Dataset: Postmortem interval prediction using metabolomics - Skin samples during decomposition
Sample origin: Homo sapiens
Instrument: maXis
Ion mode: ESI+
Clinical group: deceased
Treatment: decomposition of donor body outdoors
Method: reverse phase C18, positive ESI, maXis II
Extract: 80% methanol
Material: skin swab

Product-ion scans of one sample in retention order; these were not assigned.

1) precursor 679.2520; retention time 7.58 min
M/Z | I(rel)
----- | -----
98.072 | 21
149.064 | 21
277.222 | 41
337.106 | 491
338.101 | 85
339.114 | 28
365.133 | 999
366.141 | 186
367.142 | 42
399.241 | 28
677.474 | 125

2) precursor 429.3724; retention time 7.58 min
M/Z | I(rel)
----- | -----
121.072 | 518
159.114 | 719
161.127 | 604
165.173 | 582
189.126 | 619
229.160 | 676
255.217 | 554
271.208 | 755
393.360 | 561
411.327 | 999
411.372 | 676
427.308 | 669
427.326 | 834
427.366 | 726

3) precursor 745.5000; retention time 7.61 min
M/Z | I(rel)
----- | -----
133.073 | 27
165.099 | 27
217.121 | 35
233.072 | 30
233.172 | 26
273.196 | 30
333.139 | 28
337.096 | 39
365.134 | 42
433.293 | 40
725.697 | 27
729.523 | 28
743.497 | 50
745.508 | 999

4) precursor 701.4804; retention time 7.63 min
M/Z | I(rel)
----- | -----
170.090 | 21
177.076 | 25
185.099 | 21
195.113 | 26
227.092 | 40
267.156 | 24
271.145 | 28
392.145 | 26
396.235 | 24
409.239 | 31
423.307 | 23
447.188 | 25
699.452 | 46
701.477 | 999

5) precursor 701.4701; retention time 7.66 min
M/Z | I(rel)
----- | -----
164.078 | 65
233.082 | 66
301.004 | 87
311.037 | 72
419.232 | 195
491.310 | 72
537.387 | 66
599.322 | 68
604.867 | 73
682.460 | 70
684.437 | 74
699.395 | 71
699.486 | 109
701.468 | 999

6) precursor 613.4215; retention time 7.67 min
M/Z | I(rel)
----- | -----
89.061 | 16
189.116 | 22
295.212 | 17
310.271 | 15
359.172 | 16
365.146 | 23
409.279 | 15
425.281 | 22
427.358 | 59
576.482 | 16
610.474 | 28
611.374 | 27
611.896 | 26
613.429 | 999

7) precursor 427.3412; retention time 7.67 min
M/Z | I(rel)
----- | -----
123.124 | 41
147.110 | 35
155.095 | 32
183.090 | 37
322.988 | 33
384.334 | 32
407.367 | 37
409.372 | 32
411.372 | 32
412.375 | 43
425.288 | 65
425.338 | 53
425.377 | 40
427.340 | 999

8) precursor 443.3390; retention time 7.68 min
M/Z | I(rel)
----- | -----
159.098 | 182
191.110 | 242
207.175 | 204
217.194 | 150
229.157 | 140
233.071 | 162
377.279 | 134
389.168 | 264
423.346 | 218
425.360 | 214
427.351 | 138
441.333 | 607
441.380 | 148
443.333 | 999

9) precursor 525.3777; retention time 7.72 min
M/Z | I(rel)
----- | -----
173.125 | 44
177.071 | 32
211.100 | 68
229.147 | 35
251.045 | 34
313.276 | 36
352.311 | 34
384.824 | 36
483.377 | 54
522.302 | 38
522.361 | 51
523.264 | 65
523.363 | 628
525.377 | 999

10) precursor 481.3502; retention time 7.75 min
M/Z | I(rel)
----- | -----
156.142 | 40
171.105 | 59
189.114 | 107
195.107 | 60
199.145 | 38
205.121 | 48
233.139 | 37
357.334 | 39
447.340 | 43
461.325 | 66
479.196 | 46
479.308 | 124
479.338 | 142
481.345 | 999

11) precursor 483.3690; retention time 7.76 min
M/Z | I(rel)
----- | -----
91.052 | 56
95.084 | 61
97.096 | 97
125.098 | 113
165.176 | 55
168.130 | 50
189.110 | 226
227.131 | 186
266.260 | 60
313.276 | 53
481.245 | 60
481.300 | 72
481.354 | 306
483.368 | 999

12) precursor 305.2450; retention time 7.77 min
M/Z | I(rel)
----- | -----
89.024 | 570
145.088 | 999
237.183 | 159
292.155 | 541
303.165 | 598

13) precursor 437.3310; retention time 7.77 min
M/Z | I(rel)
----- | -----
95.091 | 89
160.109 | 106
193.071 | 94
229.196 | 79
230.169 | 111
240.144 | 101
275.303 | 82
311.268 | 111
329.264 | 106
418.342 | 89
420.399 | 78
435.283 | 208
435.349 | 133
437.326 | 999

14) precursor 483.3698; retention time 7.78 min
M/Z | I(rel)
----- | -----
95.086 | 84
97.099 | 67
125.081 | 56
168.071 | 44
171.098 | 42
179.110 | 36
189.117 | 56
197.139 | 35
227.130 | 84
311.245 | 33
338.277 | 32
466.387 | 32
481.330 | 101
483.366 | 999

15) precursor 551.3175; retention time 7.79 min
M/Z | I(rel)
----- | -----
179.116 | 57
285.205 | 47
291.183 | 50
349.245 | 45
375.168 | 45
449.254 | 134
450.236 | 63
451.264 | 82
463.295 | 43
497.241 | 49
548.335 | 64
549.295 | 48
549.360 | 165
551.317 | 999

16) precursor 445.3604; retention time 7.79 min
M/Z | I(rel)
----- | -----
179.066 | 265
233.075 | 321
259.037 | 387
269.199 | 317
277.027 | 302
298.241 | 280
303.232 | 406
389.157 | 343
409.347 | 354
411.361 | 457
425.347 | 357
427.358 | 302
443.287 | 486
443.328 | 999

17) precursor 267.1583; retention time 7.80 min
M/Z | I(rel)
----- | -----
193.061 | 97
200.114 | 153
265.252 | 116
267.154 | 999

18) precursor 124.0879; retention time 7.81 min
M/Z | I(rel)
----- | -----
95.004 | 201
124.089 | 999

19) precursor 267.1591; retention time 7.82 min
M/Z | I(rel)
----- | -----
167.108 | 833
207.158 | 999
247.229 | 629
248.171 | 833
249.154 | 685
251.228 | 592
265.161 | 370
265.265 | 666

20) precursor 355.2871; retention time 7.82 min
M/Z | I(rel)
----- | -----
120.969 | 463
139.114 | 351
147.081 | 357
196.176 | 357
209.188 | 384
222.033 | 351
265.254 | 304
294.294 | 318
317.326 | 357
319.181 | 291
331.263 | 338
331.287 | 999
349.325 | 331
353.269 | 370

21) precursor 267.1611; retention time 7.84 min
M/Z | I(rel)
----- | -----
121.096 | 718
124.023 | 296
129.069 | 999
237.156 | 859

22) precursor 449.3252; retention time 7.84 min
M/Z | I(rel)
----- | -----
111.089 | 125
125.093 | 154
131.077 | 172
175.118 | 139
190.159 | 128
303.225 | 189
357.359 | 125
362.185 | 163
407.239 | 184
431.312 | 139
447.238 | 187
447.308 | 177
447.343 | 168
449.323 | 999

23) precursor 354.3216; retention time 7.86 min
M/Z | I(rel)
----- | -----
111.116 | 169
155.107 | 200
223.134 | 394
230.121 | 333
231.120 | 328
261.263 | 364
313.229 | 159
314.296 | 174
317.318 | 251
331.303 | 999
333.328 | 343
335.268 | 307
349.315 | 200
352.349 | 266

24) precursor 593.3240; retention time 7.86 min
M/Z | I(rel)
----- | -----
101.063 | 58
171.106 | 54
209.104 | 54
234.158 | 66
247.194 | 57
259.242 | 47
537.279 | 197
538.270 | 71
590.421 | 56
591.263 | 53
591.307 | 93
591.355 | 61
591.411 | 68
593.326 | 999

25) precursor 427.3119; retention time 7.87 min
M/Z | I(rel)
----- | -----
95.049 | 570
113.058 | 654
153.090 | 999
157.113 | 635
191.176 | 663
207.173 | 793
253.201 | 495
259.209 | 738
270.177 | 551
272.180 | 504
350.315 | 625
353.199 | 747
425.321 | 635
425.360 | 831

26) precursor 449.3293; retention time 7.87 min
M/Z | I(rel)
----- | -----
119.082 | 756
129.059 | 628
139.095 | 717
165.088 | 858
187.158 | 653
257.256 | 743
291.146 | 641
303.227 | 999
339.199 | 641
381.255 | 999
415.321 | 641
416.377 | 641
430.311 | 679
446.217 | 704

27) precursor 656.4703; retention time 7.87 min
M/Z | I(rel)
----- | -----
156.105 | 287
157.089 | 417
170.120 | 602
227.133 | 942
337.108 | 449
400.229 | 894
401.231 | 409
468.341 | 320
483.380 | 505
638.464 | 392
653.337 | 295
654.432 | 651
654.520 | 307
656.476 | 999

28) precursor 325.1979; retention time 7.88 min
M/Z | I(rel)
----- | -----
135.119 | 60
170.154 | 28
199.169 | 40
247.243 | 39
265.261 | 42
269.131 | 34
271.207 | 29
279.233 | 40
295.182 | 16
297.294 | 19
316.043 | 21
323.148 | 29
325.197 | 999

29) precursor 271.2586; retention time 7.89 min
M/Z | I(rel)
----- | -----
137.924 | 293
148.093 | 999
201.155 | 603
229.225 | 792
241.210 | 293

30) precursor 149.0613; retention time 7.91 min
M/Z | I(rel)
----- | -----
106.034 | 50
149.061 | 999

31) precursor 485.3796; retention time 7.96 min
M/Z | I(rel)
----- | -----
85.064 | 79
99.076 | 64
121.081 | 79
125.059 | 100
207.126 | 91
217.087 | 60
227.121 | 73
233.146 | 60
249.149 | 88
313.267 | 60
400.384 | 78
411.306 | 58
483.352 | 115
485.384 | 999

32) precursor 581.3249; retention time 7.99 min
M/Z | I(rel)
----- | -----
95.053 | 180
193.016 | 107
220.993 | 111
259.236 | 95
279.157 | 94
305.127 | 118
381.135 | 126
397.301 | 145
449.142 | 90
455.215 | 103
479.197 | 115
563.425 | 107
578.382 | 147
581.328 | 999

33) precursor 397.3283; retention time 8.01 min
M/Z | I(rel)
----- | -----
95.052 | 92
113.057 | 72
137.136 | 85
159.106 | 96
161.133 | 46
162.125 | 75
185.137 | 79
190.176 | 62
227.177 | 52
241.194 | 46
284.284 | 68
289.178 | 59
395.365 | 226
397.324 | 999

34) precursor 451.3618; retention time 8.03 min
M/Z | I(rel)
----- | -----
91.055 | 170
95.075 | 170
109.103 | 235
173.131 | 235
175.150 | 314
177.162 | 220
187.150 | 356
189.169 | 212
191.180 | 282
201.077 | 201
203.167 | 235
391.334 | 316
405.334 | 199
451.355 | 999

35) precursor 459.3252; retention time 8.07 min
M/Z | I(rel)
----- | -----
151.123 | 18
161.139 | 22
200.151 | 19
221.157 | 26
231.146 | 19
233.033 | 23
413.344 | 19
439.315 | 20
439.373 | 32
440.366 | 43
457.217 | 21
457.296 | 28
457.371 | 54
459.323 | 999

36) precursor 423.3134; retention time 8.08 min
M/Z | I(rel)
----- | -----
176.938 | 171
180.993 | 292
218.208 | 143
247.124 | 143
251.184 | 275
285.225 | 190
293.119 | 256
297.102 | 149
349.161 | 187
382.271 | 140
405.331 | 190
405.369 | 179
421.323 | 223
423.309 | 999

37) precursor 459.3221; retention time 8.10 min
M/Z | I(rel)
----- | -----
99.036 | 48
122.105 | 64
179.105 | 51
229.181 | 95
301.216 | 94
303.231 | 48
351.348 | 50
368.349 | 52
421.341 | 55
439.311 | 65
439.360 | 277
457.307 | 89
457.363 | 318
459.323 | 999

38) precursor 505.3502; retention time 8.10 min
M/Z | I(rel)
----- | -----
196.063 | 80
231.116 | 52
240.076 | 77
249.109 | 52
285.246 | 50
445.378 | 56
448.953 | 49
463.312 | 105
463.366 | 107
481.344 | 135
486.314 | 81
503.298 | 71
503.376 | 167
505.348 | 999

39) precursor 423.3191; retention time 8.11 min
M/Z | I(rel)
----- | -----
95.091 | 471
107.083 | 371
180.992 | 999
213.138 | 333
224.184 | 364
231.173 | 327
255.209 | 396
285.211 | 484
293.095 | 427
311.125 | 647
349.270 | 314
353.266 | 364
367.183 | 345
407.345 | 446

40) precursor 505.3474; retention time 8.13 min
M/Z | I(rel)
----- | -----
122.101 | 153
173.132 | 218
180.988 | 150
233.071 | 136
276.040 | 190
286.206 | 144
348.290 | 139
415.287 | 122
462.329 | 150
463.333 | 260
464.314 | 238
464.377 | 147
481.329 | 122
505.353 | 999

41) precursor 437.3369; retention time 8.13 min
M/Z | I(rel)
----- | -----
109.099 | 441
161.061 | 341
161.120 | 383
173.131 | 657
180.970 | 416
187.137 | 441
233.186 | 383
234.136 | 366
285.861 | 425
324.267 | 350
340.130 | 300
421.365 | 549
423.361 | 466
435.341 | 999

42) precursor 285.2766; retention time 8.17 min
M/Z | I(rel)
----- | -----
81.073 | 200
89.066 | 208
97.068 | 255
103.076 | 130
113.136 | 123
125.095 | 135
143.109 | 150
173.157 | 150
182.090 | 120
203.154 | 98
209.196 | 95
234.213 | 150
285.274 | 999

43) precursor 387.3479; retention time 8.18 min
M/Z | I(rel)
----- | -----
105.072 | 999
106.072 | 105
109.106 | 93
122.069 | 80
122.098 | 497
136.129 | 93
148.075 | 109
204.151 | 74
218.152 | 128
233.108 | 71
265.242 | 79
326.346 | 92
348.256 | 74
385.282 | 84

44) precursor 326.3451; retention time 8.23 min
M/Z | I(rel)
----- | -----
135.141 | 19
161.097 | 32
186.209 | 36
197.145 | 30
256.218 | 33
256.268 | 96
257.269 | 23
267.270 | 27
270.276 | 20
285.282 | 22
324.323 | 14
326.341 | 999

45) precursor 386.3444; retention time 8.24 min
M/Z | I(rel)
----- | -----
105.064 | 439
122.103 | 799
127.139 | 679
171.973 | 639
173.139 | 479
221.114 | 799
239.227 | 999
247.208 | 360
260.205 | 626
265.186 | 679
326.324 | 413

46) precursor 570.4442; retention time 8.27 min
M/Z | I(rel)
----- | -----
170.101 | 244
170.120 | 372
188.130 | 304
193.154 | 308
201.149 | 285
240.200 | 353
244.152 | 406
370.254 | 409
383.280 | 252
413.320 | 270
426.275 | 481
426.328 | 999
464.352 | 270
552.475 | 274

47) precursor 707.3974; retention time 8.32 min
M/Z | I(rel)
----- | -----
99.080 | 68
101.097 | 61
115.076 | 47
117.087 | 175
137.112 | 62
159.143 | 50
175.136 | 144
233.180 | 78
365.136 | 117
505.264 | 54
651.334 | 90
704.426 | 49
705.522 | 48
707.399 | 999

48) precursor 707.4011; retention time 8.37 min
M/Z | I(rel)
----- | -----
115.078 | 26
117.095 | 45
337.105 | 397
338.104 | 91
365.141 | 94
521.201 | 30
577.264 | 83
651.268 | 28
651.340 | 60
652.342 | 38
704.543 | 26
705.466 | 42
705.503 | 53
707.396 | 999

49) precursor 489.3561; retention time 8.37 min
M/Z | I(rel)
----- | -----
101.071 | 178
121.064 | 285
175.081 | 219
213.159 | 153
233.118 | 999
234.072 | 173
234.121 | 219
251.137 | 153
257.017 | 297
303.217 | 190
305.066 | 252
469.375 | 169
487.336 | 516
487.455 | 165

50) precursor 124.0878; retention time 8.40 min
M/Z | I(rel)
----- | -----
91.111 | 161
124.089 | 999

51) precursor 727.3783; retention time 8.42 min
M/Z | I(rel)
----- | -----
337.029 | 75
337.105 | 999
338.112 | 193
413.284 | 40
522.278 | 57
568.477 | 65
667.307 | 46
668.263 | 47
668.334 | 39
723.338 | 57
723.397 | 163
724.284 | 70
724.390 | 367
725.400 | 189

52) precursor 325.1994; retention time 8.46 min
M/Z | I(rel)
----- | -----
155.014 | 55
164.836 | 34
189.086 | 64
223.130 | 49
242.109 | 51
266.056 | 40
325.196 | 999

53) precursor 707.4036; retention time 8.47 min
M/Z | I(rel)
----- | -----
97.065 | 185
155.098 | 243
225.100 | 176
267.975 | 173
323.161 | 170
337.099 | 556
338.087 | 176
365.143 | 999
366.010 | 191
366.143 | 419
654.355 | 191
704.484 | 346
705.425 | 219
705.483 | 243

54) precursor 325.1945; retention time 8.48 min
M/Z | I(rel)
----- | -----
95.074 | 118
139.079 | 63
145.046 | 100
145.099 | 99
157.125 | 87
172.194 | 74
187.151 | 87
189.083 | 115
256.263 | 82
269.139 | 99
307.209 | 97
323.186 | 76
323.209 | 70
325.198 | 999

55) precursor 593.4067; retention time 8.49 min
M/Z | I(rel)
----- | -----
95.085 | 280
109.101 | 325
151.114 | 251
155.101 | 296
160.111 | 267
170.114 | 255
183.136 | 802
191.105 | 329
244.165 | 259
279.247 | 621
297.248 | 999
405.351 | 571
591.385 | 378
591.473 | 707

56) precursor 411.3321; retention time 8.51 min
M/Z | I(rel)
----- | -----
105.071 | 450
119.087 | 736
123.122 | 615
148.054 | 450
163.149 | 483
173.072 | 494
181.194 | 549
189.169 | 999
203.172 | 637
213.166 | 450
295.256 | 549
392.195 | 582
395.328 | 472
409.361 | 637

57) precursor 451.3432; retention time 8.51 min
M/Z | I(rel)
----- | -----
97.070 | 128
165.124 | 116
169.094 | 116
170.997 | 96
187.132 | 102
245.236 | 100
282.172 | 80
283.198 | 84
321.243 | 114
333.011 | 96
418.383 | 79
449.361 | 147
449.412 | 86
451.341 | 999

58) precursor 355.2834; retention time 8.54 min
M/Z | I(rel)
----- | -----
85.063 | 138
93.077 | 87
97.106 | 73
109.105 | 64
137.126 | 73
162.146 | 87
175.085 | 71
213.150 | 56
221.038 | 40
353.081 | 25
353.327 | 51
355.282 | 999

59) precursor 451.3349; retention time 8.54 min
M/Z | I(rel)
----- | -----
173.132 | 85
179.110 | 92
195.184 | 106
265.244 | 83
363.315 | 109
406.367 | 92
413.284 | 83
433.451 | 97
435.422 | 85
436.368 | 256
437.335 | 116
449.195 | 85
449.318 | 99
451.338 | 999

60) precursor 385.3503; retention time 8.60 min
M/Z | I(rel)
----- | -----
105.074 | 245
143.109 | 239
145.103 | 355
159.122 | 252
179.180 | 239
199.145 | 324
229.202 | 239
245.244 | 228
257.189 | 256
269.222 | 228
367.295 | 488
367.336 | 999
368.335 | 692
383.327 | 324
